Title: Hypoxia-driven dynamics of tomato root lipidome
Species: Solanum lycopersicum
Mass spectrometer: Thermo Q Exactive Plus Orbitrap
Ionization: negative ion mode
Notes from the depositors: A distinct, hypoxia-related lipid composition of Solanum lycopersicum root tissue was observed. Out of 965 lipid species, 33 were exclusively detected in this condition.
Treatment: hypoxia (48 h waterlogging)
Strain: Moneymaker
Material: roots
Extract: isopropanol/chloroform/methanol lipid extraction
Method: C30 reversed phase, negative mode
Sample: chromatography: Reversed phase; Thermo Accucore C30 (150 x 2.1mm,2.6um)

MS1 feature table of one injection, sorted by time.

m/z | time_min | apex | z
112.990 | 10.03 | 6.7e4 | -
159.982 | 10.03 | 6.7e4 | -
116.932 | 10.03 | 6.4e4 | -
144.980 | 10.03 | 5.3e4 | -
633.437 | 10.05 | 2.0e5 | 1
156.894 | 10.05 | 1.2e5 | -
203.883 | 10.05 | 6.4e4 | -
112.980 | 10.08 | 1.6e5 | -
112.945 | 10.08 | 1.5e5 | -
638.440 | 10.11 | 3.1e5 | 1
550.388 | 10.11 | 2.5e5 | -
597.189 | 10.11 | 1.4e5 | -
551.199 | 10.11 | 1.2e5 | 1
112.980 | 10.13 | 1.5e5 | -
248.960 | 10.13 | 6.5e4 | -
111.007 | 10.13 | 6.3e4 | -
840.539 | 10.16 | 6.3e4 | -
669.495 | 10.19 | 1.4e5 | 1
437.206 | 10.19 | 6.8e4 | -
839.498 | 10.23 | 2.9e5 | 1
112.998 | 10.23 | 6.8e4 | -
708.461 | 10.26 | 2.8e5 | 1
817.487 | 10.26 | 2.6e5 | 1
109.066 | 10.30 | 2.1e5 | -
109.178 | 10.30 | 1.1e5 | -
728.532 | 10.30 | 8.6e4 | 1
634.472 | 10.30 | 5.7e4 | -
109.064 | 10.30 | 5.3e4 | -
158.982 | 10.32 | 8.4e4 | -
691.434 | 10.38 | 2.6e5 | 1
186.887 | 10.40 | 8.2e4 | -
115.924 | 10.40 | 8.0e4 | -
838.433 | 10.40 | 6.7e4 | -
116.923 | 10.40 | 5.9e4 | -
338.858 | 10.40 | 5.9e4 | -
222.878 | 10.43 | 5.1e5 | -
134.893 | 10.43 | 5.0e5 | -
220.877 | 10.43 | 3.6e5 | -
219.878 | 10.43 | 3.5e5 | -
216.879 | 10.43 | 2.8e5 | -
224.880 | 10.43 | 2.0e5 | -
190.888 | 10.43 | 1.9e5 | -
221.878 | 10.43 | 1.9e5 | -
218.877 | 10.43 | 1.8e5 | -
136.890 | 10.43 | 1.6e5 | -
188.887 | 10.43 | 1.6e5 | -
160.917 | 10.43 | 1.4e5 | -
187.888 | 10.43 | 1.3e5 | -
336.856 | 10.43 | 1.3e5 | -
184.889 | 10.43 | 1.2e5 | -
201.858 | 10.43 | 9.4e4 | -
334.855 | 10.43 | 8.8e4 | -
330.857 | 10.43 | 7.3e4 | -
161.893 | 10.43 | 7.1e4 | -
192.890 | 10.43 | 7.0e4 | -
135.894 | 10.43 | 6.8e4 | -
780.482 | 10.43 | 5.5e4 | 1
212.849 | 10.43 | 5.5e4 | -
144.979 | 10.43 | 5.1e4 | -
806.497 | 10.46 | 1.1e5 | 1
127.039 | 10.46 | 9.4e4 | -
115.959 | 10.46 | 8.9e4 | -
333.856 | 10.46 | 7.7e4 | -
112.998 | 10.46 | 7.0e4 | -
158.892 | 10.46 | 6.0e4 | -
545.357 | 10.48 | 6.0e4 | -
113.023 | 10.51 | 2.1e5 | -
157.900 | 10.51 | 8.0e4 | -
791.495 | 10.51 | 6.3e4 | 1
194.081 | 10.54 | 1.4e5 | -
598.191 | 10.56 | 6.9e4 | -
591.430 | 10.59 | 3.0e5 | 1
810.529 | 10.59 | 2.9e5 | 1
146.922 | 10.59 | 2.9e5 | -
796.513 | 10.59 | 2.4e5 | 1
159.039 | 10.59 | 7.3e4 | -
616.462 | 10.59 | 6.7e4 | -
725.521 | 10.59 | 5.9e4 | -
437.206 | 10.62 | 1.0e5 | -
401.327 | 10.62 | 9.9e4 | -
469.315 | 10.62 | 6.3e4 | -
883.406 | 10.62 | 5.1e4 | 1
643.179 | 10.64 | 2.0e5 | 1
597.189 | 10.64 | 1.9e5 | -
789.516 | 10.64 | 1.7e5 | 1
158.967 | 10.64 | 1.0e5 | -
843.502 | 10.64 | 9.5e4 | 1
160.990 | 10.64 | 7.9e4 | -
176.912 | 10.64 | 6.7e4 | -
583.136 | 10.64 | 5.8e4 | -
784.513 | 10.67 | 1.7e5 | 1
772.514 | 10.70 | 5.0e5 | 1
160.892 | 10.70 | 1.2e5 | -
115.924 | 10.70 | 1.0e5 | -
711.505 | 10.70 | 6.4e4 | -
163.896 | 10.70 | 6.2e4 | -
760.514 | 10.70 | 5.6e4 | 1
200.858 | 10.73 | 4.0e5 | -
226.978 | 10.73 | 3.3e5 | -
708.461 | 10.73 | 1.2e5 | -
159.893 | 10.73 | 1.1e5 | -
805.486 | 10.73 | 9.6e4 | -
115.879 | 10.73 | 9.2e4 | -
113.024 | 10.73 | 8.5e4 | -
256.906 | 10.73 | 8.1e4 | -
116.924 | 10.73 | 7.3e4 | -
417.876 | 10.73 | 6.7e4 | -
144.866 | 10.73 | 5.4e4 | -
116.886 | 10.73 | 5.1e4 | -
303.898 | 10.75 | 2.3e5 | 1
729.471 | 10.75 | 1.8e5 | 1
162.892 | 10.75 | 1.6e5 | -
144.917 | 10.75 | 6.0e4 | -
200.884 | 10.75 | 5.0e4 | -
133.922 | 10.78 | 5.6e5 | -
199.850 | 10.78 | 2.5e5 | 1
112.980 | 10.78 | 1.7e5 | -
259.901 | 10.78 | 1.5e5 | -
115.915 | 10.78 | 9.2e4 | -
115.961 | 10.78 | 8.2e4 | -
742.548 | 10.78 | 7.8e4 | 1
159.040 | 10.78 | 6.7e4 | -
204.882 | 10.78 | 5.2e4 | -
559.403 | 10.78 | 5.0e4 | -
490.786 | 10.78 | 5.0e4 | -
113.023 | 10.81 | 2.4e5 | -
842.555 | 10.81 | 7.0e4 | 1
343.853 | 10.83 | 6.3e4 | -
213.918 | 10.83 | 5.2e4 | -
561.419 | 10.86 | 1.2e5 | 1
257.908 | 10.86 | 1.0e5 | -
555.427 | 10.86 | 6.4e4 | 1
824.545 | 10.89 | 2.3e5 | 1
341.857 | 10.89 | 1.9e5 | -
778.503 | 10.89 | 1.4e5 | 1
332.827 | 10.89 | 1.1e5 | -
178.977 | 10.89 | 8.1e4 | -
112.998 | 10.89 | 7.6e4 | -
210.916 | 10.89 | 7.2e4 | -
342.855 | 10.91 | 2.5e5 | -
112.945 | 10.91 | 1.7e5 | -
160.934 | 10.91 | 1.1e5 | -
261.914 | 10.91 | 8.1e4 | -
203.883 | 10.91 | 6.4e4 | -
112.988 | 10.94 | 1.8e5 | -
112.945 | 10.94 | 1.4e5 | -
816.540 | 10.94 | 1.1e5 | 1
722.477 | 10.97 | 2.8e5 | 1
752.524 | 10.99 | 2.0e5 | 1
112.980 | 10.99 | 1.7e5 | -
206.883 | 10.99 | 8.0e4 | -
164.894 | 10.99 | 7.7e4 | -
858.504 | 10.99 | 5.2e4 | -
213.910 | 11.02 | 1.2e5 | -
957.579 | 11.02 | 1.1e5 | 1
667.435 | 11.02 | 7.6e4 | -
411.221 | 11.02 | 6.2e4 | -
145.049 | 11.05 | 3.7e5 | -
717.471 | 11.05 | 2.4e5 | 1
772.513 | 11.05 | 1.6e5 | -
112.981 | 11.05 | 1.4e5 | -
114.988 | 11.05 | 1.3e5 | -
128.927 | 11.05 | 9.7e4 | -
793.511 | 11.05 | 8.4e4 | -
183.897 | 11.05 | 6.7e4 | -
248.960 | 11.05 | 5.4e4 | -
117.918 | 11.07 | 4.0e5 | -
102.931 | 11.07 | 1.4e5 | -
101.940 | 11.07 | 1.4e5 | -
696.461 | 11.07 | 1.2e5 | 1
564.404 | 11.07 | 9.6e4 | 1
158.981 | 11.07 | 9.0e4 | -
158.969 | 11.07 | 8.2e4 | -
115.916 | 11.07 | 8.0e4 | -
684.461 | 11.10 | 3.9e5 | 1
744.527 | 11.10 | 3.7e5 | 1
130.928 | 11.10 | 2.3e5 | -
456.219 | 11.10 | 1.7e5 | 1
594.435 | 11.10 | 9.9e4 | -
527.452 | 11.10 | 9.1e4 | -
115.924 | 11.10 | 9.1e4 | -
158.968 | 11.10 | 9.0e4 | -
112.990 | 11.10 | 8.1e4 | -
158.909 | 11.10 | 7.8e4 | -
640.426 | 11.10 | 7.5e4 | -
595.440 | 11.10 | 6.7e4 | -
641.427 | 11.10 | 5.5e4 | -
526.447 | 11.13 | 1.6e5 | -
115.915 | 11.13 | 9.4e4 | -
158.892 | 11.13 | 6.9e4 | -
144.959 | 11.13 | 6.2e4 | -
113.988 | 11.16 | 5.2e5 | -
815.499 | 11.16 | 5.0e5 | 1
841.514 | 11.16 | 3.3e5 | 1
794.497 | 11.16 | 7.4e4 | -
116.924 | 11.16 | 6.0e4 | -
158.990 | 11.16 | 5.0e4 | -
784.513 | 11.18 | 2.4e5 | 1
551.199 | 11.18 | 1.3e5 | -
736.493 | 11.18 | 8.9e4 | 1
623.453 | 11.18 | 8.5e4 | -
725.521 | 11.18 | 6.4e4 | 1
776.553 | 11.21 | 3.5e5 | 1
819.502 | 11.21 | 2.0e5 | 1
973.474 | 11.26 | 8.7e4 | -
521.385 | 11.26 | 6.2e4 | 1
710.477 | 11.29 | 2.7e5 | 1
112.998 | 11.29 | 5.7e4 | -
714.509 | 11.31 | 1.1e5 | 1
972.476 | 11.33 | 5.2e4 | -
824.480 | 11.34 | 8.6e4 | -
764.519 | 11.36 | 9.8e4 | 1
974.475 | 11.36 | 5.5e4 | -
877.216 | 11.41 | 5.4e5 | 1
887.514 | 11.41 | 2.7e5 | 1
239.059 | 11.41 | 1.2e5 | -
313.078 | 11.41 | 6.1e4 | -
933.504 | 11.46 | 1.7e5 | 1
109.290 | 11.46 | 7.3e4 | -
575.435 | 11.48 | 2.3e5 | 1
789.514 | 11.51 | 7.3e4 | -
684.461 | 11.51 | 6.5e4 | -
112.997 | 11.51 | 6.1e4 | -
798.529 | 11.53 | 2.5e5 | 1
113.023 | 11.53 | 2.3e5 | -
739.456 | 11.53 | 1.3e5 | 1
112.980 | 11.56 | 1.7e5 | -
112.945 | 11.56 | 1.6e5 | -
206.972 | 11.56 | 1.0e5 | -
199.850 | 11.56 | 8.3e4 | -
113.024 | 11.56 | 7.0e4 | -
158.967 | 11.56 | 6.3e4 | -
407.169 | 11.56 | 6.0e4 | -
257.908 | 11.56 | 5.1e4 | -
212.910 | 11.59 | 4.9e5 | -
756.482 | 11.59 | 4.1e5 | 1
258.901 | 11.59 | 2.8e5 | -
231.931 | 11.59 | 2.2e5 | -
782.498 | 11.59 | 2.0e5 | 1
588.467 | 11.59 | 1.6e5 | -
226.978 | 11.59 | 1.5e5 | -
112.987 | 11.59 | 1.3e5 | -
200.858 | 11.59 | 1.3e5 | -
341.857 | 11.59 | 8.8e4 | -
180.973 | 11.59 | 7.7e4 | -
754.503 | 11.59 | 6.4e4 | -
160.934 | 11.59 | 6.3e4 | -
213.910 | 11.59 | 5.4e4 | -
791.531 | 11.61 | 1.8e5 | -
696.460 | 11.61 | 1.2e5 | 1
342.855 | 11.61 | 1.2e5 | -
643.178 | 11.61 | 1.2e5 | -
437.206 | 11.61 | 8.9e4 | -
303.898 | 11.61 | 8.7e4 | 1
551.199 | 11.61 | 8.0e4 | -
830.555 | 11.61 | 7.4e4 | -
655.435 | 11.61 | 6.9e4 | -
765.473 | 11.61 | 5.3e4 | -
819.500 | 11.64 | 3.5e5 | 1
812.545 | 11.64 | 2.9e5 | 1
112.980 | 11.64 | 1.8e5 | -
765.516 | 11.64 | 1.4e5 | -
597.188 | 11.64 | 1.2e5 | -
600.467 | 11.64 | 9.5e4 | 1
740.525 | 11.67 | 2.6e5 | 1
714.508 | 11.67 | 1.3e5 | 1
384.263 | 11.67 | 7.7e4 | -
573.419 | 11.67 | 6.1e4 | -
818.556 | 11.67 | 5.6e4 | -
589.470 | 11.69 | 6.1e4 | -
561.419 | 11.72 | 2.8e5 | 1
792.536 | 11.77 | 9.3e4 | 1
736.438 | 11.77 | 6.3e4 | -
736.562 | 11.80 | 1.1e5 | 1
884.422 | 11.80 | 5.3e4 | -
885.422 | 11.83 | 9.8e4 | 1
836.418 | 11.83 | 7.4e4 | 1
737.136 | 11.83 | 5.2e4 | -
112.998 | 11.85 | 7.8e4 | -
155.034 | 11.85 | 5.0e4 | -
731.487 | 11.88 | 2.1e5 | 1
663.427 | 11.88 | 5.6e4 | -
934.612 | 11.88 | 5.0e4 | 1
769.503 | 11.90 | 5.4e5 | 1
340.236 | 11.90 | 2.5e5 | 1
146.922 | 11.90 | 2.3e5 | -
479.374 | 11.90 | 1.3e5 | 1
678.543 | 11.90 | 5.4e4 | -
383.259 | 11.93 | 2.6e5 | -
829.513 | 11.93 | 1.6e5 | 1
843.412 | 11.93 | 7.4e4 | 1
673.526 | 11.93 | 6.6e4 | 1
740.487 | 11.96 | 3.4e5 | 1
790.569 | 11.96 | 6.9e4 | -
146.922 | 11.98 | 2.2e5 | -
158.909 | 11.98 | 8.4e4 | -
115.878 | 11.98 | 7.9e4 | -
816.463 | 12.01 | 5.4e4 | -
780.518 | 12.04 | 2.0e5 | 1
674.477 | 12.06 | 1.3e5 | 1
725.522 | 12.06 | 9.0e4 | 1
754.503 | 12.06 | 7.8e4 | -
294.179 | 12.06 | 6.5e4 | -
409.311 | 12.06 | 5.6e4 | -
427.343 | 12.06 | 5.5e4 | -
748.514 | 12.09 | 4.7e5 | 1
775.533 | 12.09 | 4.3e5 | 1
858.467 | 12.09 | 1.9e5 | 1
870.525 | 12.09 | 1.7e5 | 1
815.460 | 12.09 | 1.1e5 | -
997.610 | 12.09 | 7.3e4 | 1
830.473 | 12.09 | 5.1e4 | -
758.470 | 12.12 | 1.6e5 | -
642.477 | 12.12 | 7.1e4 | -
139.005 | 12.14 | 5.6e4 | -
112.998 | 12.17 | 1.0e5 | -
783.598 | 12.17 | 6.6e4 | 1
118.925 | 12.20 | 2.1e5 | -
101.940 | 12.20 | 1.5e5 | -
117.924 | 12.20 | 1.3e5 | -
134.921 | 12.20 | 1.2e5 | -
102.930 | 12.20 | 1.2e5 | -
158.968 | 12.20 | 8.9e4 | -
190.920 | 12.20 | 7.5e4 | -
483.196 | 12.20 | 5.7e4 | -
724.493 | 12.22 | 5.3e5 | 1
145.930 | 12.22 | 3.5e5 | -
113.023 | 12.22 | 2.3e5 | -
597.189 | 12.22 | 1.6e5 | 1
182.988 | 12.22 | 1.2e5 | -
101.923 | 12.22 | 1.1e5 | -
437.206 | 12.22 | 1.0e5 | -
115.960 | 12.22 | 7.7e4 | -
111.007 | 12.22 | 7.3e4 | -
161.893 | 12.22 | 6.9e4 | -
146.938 | 12.22 | 6.3e4 | -
551.199 | 12.25 | 1.0e5 | 1
795.527 | 12.25 | 8.7e4 | -
187.888 | 12.25 | 8.6e4 | -
407.169 | 12.25 | 7.9e4 | -
780.539 | 12.25 | 6.6e4 | -
163.896 | 12.25 | 5.3e4 | -
113.988 | 12.28 | 5.4e5 | -
118.923 | 12.28 | 4.8e5 | -
112.944 | 12.28 | 1.6e5 | -
643.179 | 12.28 | 1.3e5 | -
160.892 | 12.28 | 1.1e5 | -
115.924 | 12.28 | 8.9e4 | -
115.915 | 12.28 | 8.3e4 | -
336.856 | 12.28 | 8.0e4 | -
959.594 | 12.28 | 6.3e4 | 1
116.887 | 12.28 | 4.9e4 | -
114.933 | 12.30 | 4.0e5 | -
100.925 | 12.30 | 3.7e5 | 1
200.858 | 12.30 | 3.0e5 | -
770.498 | 12.30 | 1.6e5 | 1
259.901 | 12.30 | 1.5e5 | -
136.890 | 12.30 | 1.3e5 | -
341.857 | 12.30 | 1.3e5 | -
159.893 | 12.30 | 1.0e5 | -
666.472 | 12.30 | 7.2e4 | 1
261.914 | 12.30 | 6.6e4 | -
330.857 | 12.30 | 6.1e4 | -
343.852 | 12.30 | 5.9e4 | -
158.892 | 12.30 | 5.8e4 | -
762.504 | 12.30 | 5.8e4 | -
178.977 | 12.30 | 5.2e4 | -
133.922 | 12.33 | 5.2e5 | 1
226.978 | 12.33 | 2.4e5 | -
796.512 | 12.33 | 2.3e5 | 1
173.925 | 12.33 | 2.2e5 | -
130.928 | 12.33 | 2.1e5 | -
199.850 | 12.33 | 1.9e5 | -
112.980 | 12.33 | 1.8e5 | -
112.946 | 12.33 | 1.4e5 | -
754.539 | 12.33 | 1.2e5 | 1
206.972 | 12.33 | 1.0e5 | -
156.894 | 12.33 | 9.6e4 | -
128.927 | 12.33 | 9.1e4 | -
160.934 | 12.33 | 8.9e4 | -
158.982 | 12.33 | 8.4e4 | -
334.855 | 12.33 | 8.3e4 | -
257.908 | 12.33 | 8.1e4 | -
115.923 | 12.33 | 7.9e4 | -
115.960 | 12.33 | 7.6e4 | -
728.527 | 12.33 | 7.2e4 | 1
256.906 | 12.33 | 7.0e4 | -
115.880 | 12.33 | 6.9e4 | -
164.894 | 12.33 | 6.5e4 | -
333.856 | 12.33 | 6.2e4 | -
158.911 | 12.33 | 5.8e4 | -
160.990 | 12.33 | 5.8e4 | -
157.900 | 12.33 | 5.7e4 | -
210.916 | 12.33 | 5.7e4 | -
335.856 | 12.33 | 5.6e4 | -
144.959 | 12.33 | 5.4e4 | -
115.940 | 12.33 | 5.3e4 | -
779.530 | 12.33 | 5.0e4 | -
101.932 | 12.36 | 4.0e5 | -
142.928 | 12.36 | 4.0e5 | -
